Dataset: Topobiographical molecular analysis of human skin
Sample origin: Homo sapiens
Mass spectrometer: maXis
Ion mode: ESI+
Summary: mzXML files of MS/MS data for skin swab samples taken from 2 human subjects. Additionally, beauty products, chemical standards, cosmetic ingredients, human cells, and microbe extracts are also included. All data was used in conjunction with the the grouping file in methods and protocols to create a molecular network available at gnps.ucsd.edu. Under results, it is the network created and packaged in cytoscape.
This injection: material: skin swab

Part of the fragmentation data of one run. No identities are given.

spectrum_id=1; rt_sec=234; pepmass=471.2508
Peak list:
119.0838/15
133.0643/14
135.0786/15
233.0760/38
235.0772/19
261.1097/100
262.1102/24
263.1140/22
293.2078/30
309.1491/93
310.1485/14
357.1467/34
469.1768/15
471.2550/49

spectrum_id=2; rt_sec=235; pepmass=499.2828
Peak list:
199.0622/10
233.0809/15
261.1085/100
262.1151/10
263.1622/10
285.1447/10
287.1357/10
317.1846/10
337.1021/21
367.2164/9
401.2183/9
419.2375/9
467.1787/9
479.3104/12

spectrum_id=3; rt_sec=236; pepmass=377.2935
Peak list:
143.1051/14
162.0210/9
183.0946/9
209.1278/9
217.1423/64
218.1442/15
229.1412/8
267.1929/17
337.1068/10
341.2336/10
357.2061/8
359.2411/100
360.2450/10
375.1739/10

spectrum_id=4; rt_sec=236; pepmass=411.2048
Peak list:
99.0871/28
128.0620/31
211.0939/46
223.1062/28
223.1336/36
291.1161/32
293.2116/40
342.1337/27
351.1401/36
352.1445/33
357.7122/32
371.1398/30
409.2159/90
409.2567/100

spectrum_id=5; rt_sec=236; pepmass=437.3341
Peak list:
107.0484/26
127.1098/24
162.0363/29
219.0735/25
227.1251/47
271.0745/26
279.2279/31
309.0811/28
331.1901/31
351.2477/26
387.2133/25
425.2268/29
435.2361/79
435.2632/100

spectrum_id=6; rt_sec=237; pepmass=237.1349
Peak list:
91.0517/4
105.0329/51
106.0375/5
135.0462/4
149.0704/4
160.0532/5
161.0786/4
163.0753/100
164.0778/9
192.0728/5
206.0855/5
218.1915/6
219.1477/7
220.1402/5

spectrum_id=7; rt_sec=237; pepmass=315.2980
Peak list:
105.0327/23
147.0793/5
149.0589/100
150.0647/13
155.1036/7
181.0899/5
212.2032/40
213.2090/6
222.1560/5
269.0880/5
281.1822/5
291.1590/5
308.1661/5
313.1583/5

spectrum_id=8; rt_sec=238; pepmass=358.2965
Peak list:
105.0337/29
141.0919/8
163.0747/100
164.0775/14
165.0876/7
185.1324/8
216.0529/8
219.0588/7
261.1794/8
286.1664/8
313.0963/8
339.2075/11
356.2097/11
356.2836/8

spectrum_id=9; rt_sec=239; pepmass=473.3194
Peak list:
105.0330/68
106.0673/5
119.0881/4
131.0832/5
162.0221/4
163.0750/100
233.0760/7
239.1288/44
261.1077/41
262.1079/11
276.2050/4
293.2128/11
359.1631/16
471.2585/9

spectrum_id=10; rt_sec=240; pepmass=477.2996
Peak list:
105.0333/58
106.0357/4
163.0754/100
164.0779/14
239.1285/35
240.1299/8
261.1078/3

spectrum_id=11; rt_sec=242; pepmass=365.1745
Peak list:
93.0698/34
105.0011/34
166.1082/32
167.0730/37
197.0783/32
215.0239/38
220.9843/34
240.0795/42
243.0989/75
247.1202/37
258.1036/100
258.1324/35
342.1003/38
363.1736/72

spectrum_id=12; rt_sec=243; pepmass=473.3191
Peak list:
105.0335/32
117.0912/9
161.1323/8
163.0739/44
179.0486/14
239.1273/28
259.2034/26
261.1100/23
277.2145/80
278.2210/20
295.2253/100
296.2300/18
370.2388/9
456.2413/22
